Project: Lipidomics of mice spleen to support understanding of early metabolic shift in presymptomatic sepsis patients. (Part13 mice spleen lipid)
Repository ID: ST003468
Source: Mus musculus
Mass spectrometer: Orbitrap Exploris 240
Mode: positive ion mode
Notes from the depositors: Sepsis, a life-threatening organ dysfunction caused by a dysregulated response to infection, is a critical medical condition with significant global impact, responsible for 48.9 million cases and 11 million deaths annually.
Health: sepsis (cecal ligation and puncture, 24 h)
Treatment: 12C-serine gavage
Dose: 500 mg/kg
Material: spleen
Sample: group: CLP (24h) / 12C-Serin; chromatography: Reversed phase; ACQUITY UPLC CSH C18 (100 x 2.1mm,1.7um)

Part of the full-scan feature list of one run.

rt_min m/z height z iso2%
14.13 1354.252 1.4e6 - -
14.13 634.614 1.1e6 - -
14.13 1249.344 1.0e6 - -
14.13 648.629 8.7e5 - -
14.13 1155.182 8.5e5 - -
14.13 389.397 6.4e5 - -
14.13 1214.244 6.2e5 - -
14.13 852.685 5.9e5 - -
14.13 1229.220 5.8e5 - -
14.13 548.504 5.1e5 - -
14.14 1263.357 3.9e6 1 75
14.14 1355.255 2.0e6 - -
14.14 1025.341 1.9e6 1 44
14.14 1024.339 1.8e6 - -
14.14 1039.357 1.1e6 - -
14.14 1421.272 8.0e5 1 -
14.14 1349.156 6.9e5 1 -
14.14 686.440 4.7e5 - -
14.15 738.550 3.1e6 - -
14.15 1159.185 1.5e6 - -
14.15 1052.372 1.4e6 1 93
14.15 1358.251 9.7e5 - -
14.15 1038.353 8.3e5 - -
14.15 1347.153 6.6e5 - -
14.16 1204.237 7.0e6 1 -
14.16 1218.256 6.4e6 1 -
14.16 798.682 2.8e6 1 -
14.16 1203.227 2.3e6 - -
14.16 1161.186 1.7e6 1 -
14.16 1327.314 1.6e6 - -
14.16 820.664 1.5e6 1 -
14.16 1183.418 1.5e6 1 60
14.16 1146.329 1.5e6 - -
14.16 1308.298 1.4e6 - -
14.16 1182.415 1.1e6 - -
14.16 1311.300 1.1e6 - -
14.16 1294.286 8.2e5 1 -
14.16 1103.303 7.2e5 - -
14.16 1373.267 6.0e5 - -
14.16 1071.132 6.0e5 - -
14.16 1463.211 5.5e5 - -
14.16 1475.338 5.0e5 - -
14.16 482.405 4.5e5 - -
14.17 1271.258 6.8e6 - -
14.17 888.303 3.7e6 - -
14.17 890.303 3.3e6 1 28
14.17 770.259 3.1e6 1 49
14.17 1202.226 1.8e6 - -
14.17 690.603 1.7e6 - -
14.17 1151.316 1.2e6 - -
14.17 695.559 8.6e5 - -
14.17 1100.301 8.0e5 - -
14.17 684.203 5.3e5 - -
14.18 1280.365 5.3e6 1 -
14.18 889.303 3.4e6 - -
14.18 1445.377 1.8e6 - -
14.18 844.680 1.5e6 - -
14.18 982.297 1.0e6 - -
14.18 1118.344 7.2e5 - -
14.18 1192.244 6.8e5 - -
14.19 758.258 3.7e6 1 53
14.19 1447.381 1.3e6 1 -
14.19 750.558 9.7e5 - -
14.20 355.070 3.7e6 - -
14.20 1335.392 3.0e6 - -
14.20 1268.343 1.5e6 - -
14.20 323.586 1.4e6 - -
14.20 1191.256 1.2e6 - -
14.21 203.086 5.4e6 - -
14.21 359.029 4.7e6 1 -
14.21 299.062 3.8e6 - -
14.21 1297.103 2.9e6 - -
14.21 268.978 2.6e6 - -
14.21 285.010 2.6e6 - -
14.21 1294.107 2.3e6 2 -
14.21 1279.340 2.2e6 - -
14.21 324.097 2.0e6 2 -
14.21 323.597 1.8e6 - -
14.21 323.847 1.8e6 - -
14.21 429.089 1.5e6 - -
14.21 324.346 1.5e6 - -
14.21 1344.333 1.5e6 - -
14.21 324.085 1.4e6 - -
14.21 445.120 1.2e6 - -
14.21 554.176 1.1e6 - -
14.22 1259.330 4.5e6 1 -
14.22 1321.379 3.7e6 - -
14.22 1297.622 2.7e6 - -
14.22 837.682 2.2e6 - -
14.22 323.835 1.6e6 - -
14.22 227.450 1.4e6 - -
14.22 324.336 1.3e6 - -
14.22 300.061 1.2e6 - -
14.22 1308.385 1.2e6 1 -
14.22 1366.445 1.2e6 - -
14.22 1193.256 1.0e6 - -
14.23 1356.322 2.6e6 - -
14.24 1413.375 2.0e6 1 61
14.24 1285.364 1.3e6 - -
14.24 924.271 8.7e5 - -
14.25 1161.345 4.1e6 1 68
14.25 997.309 9.9e5 - -
14.25 1253.332 8.9e5 - -
14.25 341.306 7.7e5 - -
14.25 1076.300 7.0e5 - -
14.27 635.501 5.8e6 1 -
14.27 1160.348 3.3e6 - -
14.27 1308.302 1.5e6 - -
14.27 1278.406 1.1e6 - -
14.27 1146.331 1.0e6 - -
14.27 1392.188 8.8e5 - -
14.28 1310.303 1.7e6 1 67
14.28 1333.223 1.7e6 - -
14.28 1445.380 1.2e6 1 -
14.28 722.528 1.2e6 - -
14.28 687.515 1.0e6 - -
14.28 313.274 7.3e5 - -
14.29 1084.304 2.2e6 1 95
14.29 1098.324 1.4e6 - -
14.29 645.543 1.3e6 1 -
14.29 750.407 6.9e5 - -
14.30 1112.340 5.0e6 1 -
14.30 640.588 2.0e6 1 -
14.30 1146.264 1.5e6 - -
14.30 1341.335 1.3e6 1 80
14.30 723.532 1.0e6 - -
14.30 984.250 9.8e5 - -
14.30 223.064 8.7e5 - -
14.30 1269.345 8.2e5 - -
14.30 1232.380 7.6e5 - -
14.30 278.843 7.2e5 - -
14.30 1429.241 6.5e5 - -
14.30 279.342 6.5e5 - -
14.30 368.425 4.6e5 - -
14.31 1156.394 6.0e6 1 100
14.31 778.590 4.6e6 1 14
14.31 1115.194 4.1e6 3 -
14.31 1176.305 3.3e6 1 20
14.31 1039.268 3.2e6 1 26
14.31 359.029 3.1e6 - -
14.31 299.062 3.0e6 - -
14.31 1115.226 3.0e6 - -
14.31 355.070 3.0e6 1 -
14.31 1155.382 2.6e6 - -
14.31 1099.326 1.9e6 1 90
14.31 1141.367 1.9e6 - -
14.31 1115.561 1.7e6 1 -
14.31 1160.286 1.7e6 - -
14.31 285.010 1.6e6 - -
14.31 268.978 1.6e6 - -
14.31 1159.290 1.4e6 - -
14.31 1102.316 1.3e6 - -
14.31 721.595 1.3e6 1 -
14.31 705.501 1.1e6 1 -
14.31 894.694 9.9e5 - -
14.31 716.640 8.8e5 - -
14.31 1340.334 8.7e5 - -
14.31 279.093 8.5e5 - -
14.31 429.089 7.8e5 - -
14.31 415.036 7.6e5 - -
14.31 1162.276 6.3e5 - -
14.31 1417.378 6.3e5 - -
14.31 851.253 4.5e5 - -
14.32 1115.480 3.4e6 1 -
14.32 1037.269 2.7e6 1 -
14.32 225.043 9.1e5 - -
14.32 1194.251 7.9e5 - -
14.32 308.026 7.7e5 - -
14.32 1131.368 6.5e5 - -
14.32 278.593 6.3e5 - -
14.33 1186.357 4.5e6 1 -
14.33 702.214 9.8e5 - -
14.33 770.259 8.8e5 - -
14.33 1147.265 8.2e5 - -
14.33 666.604 6.1e5 - -
14.33 1124.239 5.4e5 - -
14.33 1390.287 5.2e5 - -
14.34 1282.303 3.3e6 1 -
14.34 1011.324 3.3e6 1 41
14.34 1010.323 3.0e6 - -
14.34 1280.303 2.3e6 1 -
14.34 950.286 2.0e6 1 74
14.34 744.592 1.2e6 1 -
14.34 1158.289 1.1e6 - -
14.34 1402.241 5.1e5 - -
14.34 749.547 4.6e5 - -
14.35 1144.271 1.9e6 - -
14.35 1191.263 9.4e5 - -
14.35 1423.272 5.8e5 - -
14.35 981.334 5.4e5 1 -
14.36 1161.281 9.8e5 - -
14.37 772.274 3.2e6 - -
14.37 773.275 2.7e6 1 40
14.37 1480.241 2.4e6 1 -
14.37 1354.362 1.3e6 - -
14.37 870.694 9.1e5 1 -
14.37 1374.365 7.5e5 - -
14.37 1334.217 6.1e5 - -
14.39 686.585 2.5e6 1 23
14.39 707.704 1.7e6 1 -
14.39 1318.231 1.2e6 1 -
14.39 1101.305 8.0e5 - -
14.39 693.688 5.2e5 - -
14.39 1103.303 5.0e5 1 -
14.39 1375.347 4.5e5 - -
14.40 1280.372 8.5e5 - -
14.41 622.614 5.1e6 1 11
14.41 1177.211 1.9e6 1 69
14.41 1232.275 1.6e6 1 101
14.41 1176.210 1.5e6 - -
14.41 1306.399 1.3e6 1 -
14.41 949.307 6.7e5 1 -
14.41 948.305 6.0e5 - -
14.42 834.680 5.2e6 1 18
14.42 1479.243 3.6e6 - -
14.42 644.595 2.9e6 1 10
14.42 1476.242 2.6e6 1 -
14.42 604.603 1.8e6 1 -
14.42 1354.254 1.4e6 1 107
14.42 695.703 1.3e6 1 -
14.42 1294.286 1.2e6 1 98
14.42 991.409 8.6e5 - -
14.42 1248.331 8.3e5 1 103
14.42 1282.373 8.0e5 - -
14.42 850.653 6.3e5 - -
14.42 963.378 5.6e5 - -
14.42 794.688 5.1e5 1 -
14.43 906.260 6.6e6 - -
14.43 907.260 6.2e6 1 45
14.43 1262.356 5.0e6 1 -
14.43 1388.289 1.9e6 - -
14.43 1256.437 9.1e5 1 -
14.43 1236.327 8.6e5 1 46
14.43 967.318 6.5e5 1 61
14.44 877.304 7.6e5 - -
14.44 876.306 6.6e5 - -
14.44 817.713 5.9e5 - -
14.44 777.233 4.8e5 - -
14.44 468.389 4.6e5 - -
14.45 1354.358 2.8e6 1 59
14.45 1373.600 2.2e6 - -
14.45 1353.357 1.8e6 - -
14.45 445.120 8.8e5 - -
14.45 429.089 8.7e5 - -
14.45 415.037 7.6e5 - -
14.45 792.605 7.1e5 - -
14.46 1389.309 6.8e6 1 -
14.46 1368.166 5.8e6 - -
14.46 1334.345 4.0e6 1 72
14.46 1371.099 2.7e6 2 -
14.46 1373.160 2.6e6 - -
14.46 1409.409 2.4e6 - -
14.46 1373.202 2.4e6 - -
14.46 359.029 2.3e6 1 -
14.46 355.070 2.3e6 1 17
14.46 1368.103 2.2e6 2 -
14.46 1369.667 2.2e6 - -
14.46 1371.664 1.9e6 2 -
14.46 299.062 1.8e6 - -
14.46 1395.400 1.7e6 - -
14.46 285.010 1.3e6 - -
14.46 1126.392 1.3e6 1 99
14.46 1394.403 1.2e6 - -
14.46 342.103 1.2e6 - -
14.46 1112.342 1.1e6 1 -
14.46 342.353 1.1e6 - -
14.46 342.720 9.7e5 - -
14.46 342.470 9.5e5 - -
14.46 819.264 9.5e5 - -
14.46 342.852 8.8e5 2 -
14.46 225.043 7.9e5 - -
14.46 342.339 7.5e5 - -
14.46 638.656 7.4e5 - -
14.46 343.101 6.8e5 - -
14.46 297.083 6.8e5 - -
14.46 1428.350 6.7e5 - -
14.46 342.089 6.6e5 - -
14.46 227.450 6.3e5 - -
14.46 778.232 5.9e5 - -
14.46 704.212 4.9e5 - -
14.47 1371.557 2.8e6 - -
14.47 203.086 2.1e6 - -
14.47 1333.346 2.0e6 - -
14.47 1439.459 1.6e6 1 60
14.47 268.979 1.5e6 - -
14.47 1419.384 1.1e6 1 72
14.47 818.263 9.9e5 - -
14.47 342.603 8.6e5 - -
14.47 1382.390 7.7e5 1 -
14.47 342.839 6.6e5 - -
14.47 342.589 6.5e5 - -
14.47 239.149 5.0e5 - -
14.47 308.025 4.9e5 - -
14.47 344.228 4.8e5 - -
14.48 1387.289 4.2e6 - -
14.48 776.232 7.9e5 - -
14.48 998.290 7.4e5 - -
14.48 953.284 5.9e5 - -
14.49 1100.212 1.5e6 - -
14.49 1416.383 1.2e6 1 43
14.49 950.285 1.2e6 1 -
14.49 1084.303 7.0e5 - -
14.49 671.615 6.2e5 - -
14.49 1194.259 5.7e5 - -
14.50 1101.213 1.8e6 1 64
14.50 1192.259 1.2e6 - -
14.50 1478.337 4.5e5 - -
14.53 1040.245 2.7e6 1 102
14.53 1351.430 7.7e5 1 64
14.53 1350.430 5.4e5 - -
14.53 966.225 5.1e5 1 -
14.54 1234.362 2.4e6 1 -
14.54 1299.366 2.2e6 - -
14.54 1309.304 1.4e6 - -
14.54 1429.350 6.8e5 1 106
14.54 1100.303 5.7e5 - -
14.54 1301.362 4.6e5 - -
14.55 1262.391 1.6e6 - -
14.55 1341.276 5.4e5 - -
14.55 1343.274 5.1e5 1 -
14.55 1102.301 4.6e5 - -
14.56 592.675 1.7e6 1 -
14.57 1356.317 3.8e6 1 -
14.57 962.322 2.8e6 1 75
14.57 966.319 1.0e6 1 -
14.57 1368.283 8.8e5 1 108
14.58 650.645 3.1e6 1 -
14.58 844.277 2.1e6 1 54
14.58 1412.374 1.9e6 1 -
14.58 1297.284 1.0e6 - -
14.58 548.504 6.2e5 - -
14.58 1459.315 6.2e5 - -
14.58 1150.323 5.8e5 - -
14.58 1253.230 5.6e5 - -
14.59 1215.385 1.8e6 - -
14.59 1432.377 1.5e6 - -
14.59 1294.285 1.3e6 - -
14.59 268.978 1.2e6 - -
14.59 1174.350 1.0e6 1 -
14.59 225.043 7.3e5 - -
14.59 1249.236 6.9e5 - -
14.59 1214.294 6.6e5 - -
14.59 227.451 6.6e5 - -
14.59 297.339 6.6e5 - -
14.59 758.220 5.7e5 - -
14.59 1225.342 4.9e5 - -
14.60 1230.413 6.0e6 1 88
14.60 1189.197 3.3e6 1 70
14.60 1189.516 3.0e6 1 -
14.60 203.086 2.5e6 - -
14.60 1112.288 2.2e6 1 35
14.60 359.028 2.1e6 1 -
14.60 1229.399 2.0e6 - -
14.60 355.070 1.9e6 - -
14.60 1430.381 1.8e6 - -
14.60 299.061 1.6e6 - -
14.60 1176.350 1.3e6 - -
14.60 285.010 1.2e6 - -
14.60 1189.601 1.1e6 - -
14.60 1111.290 1.0e6 - -
14.60 429.089 9.8e5 - -
14.60 1313.303 7.5e5 - -
14.60 1173.353 6.9e5 - -
14.60 297.598 6.8e5 - -
14.60 297.348 6.7e5 - -
14.60 226.951 6.3e5 - -
14.60 297.098 6.2e5 - -
14.60 1000.289 5.4e5 - -
14.60 1400.244 5.2e5 - -
14.60 528.411 5.0e5 - -
14.60 308.026 4.8e5 - -
14.61 1354.335 1.3e6 - -
14.61 1041.336 5.5e5 - -
14.61 1457.308 5.4e5 1 -
14.62 1130.331 2.7e6 1 94
14.62 832.278 2.5e6 1 50
14.62 1355.335 1.9e6 - -
14.62 1213.296 1.2e6 - -
14.62 1248.343 1.2e6 - -
14.62 1250.339 9.4e5 1 -
14.62 1235.326 7.3e5 - -
14.62 1247.347 5.9e5 - -
14.63 1260.377 2.6e6 1 -
14.63 1042.243 1.0e6 - -
14.64 1084.344 1.5e6 1 109
14.64 1381.420 1.1e6 1 90
14.65 1062.274 4.8e5 - -
14.67 1057.276 4.7e6 1 65
14.67 1056.277 4.4e6 - -
14.67 636.629 1.5e6 1 -
14.67 288.922 8.8e5 - -
14.67 777.233 5.9e5 - -
14.67 703.215 5.5e5 - -
14.67 1191.269 5.4e5 1 -
14.68 1442.642 2.4e6 1 -
14.68 1428.377 1.7e6 1 -
14.68 1431.371 1.3e6 - -
14.68 1483.424 1.1e6 - -
14.68 268.979 1.0e6 - -
14.68 658.612 8.2e5 1 -
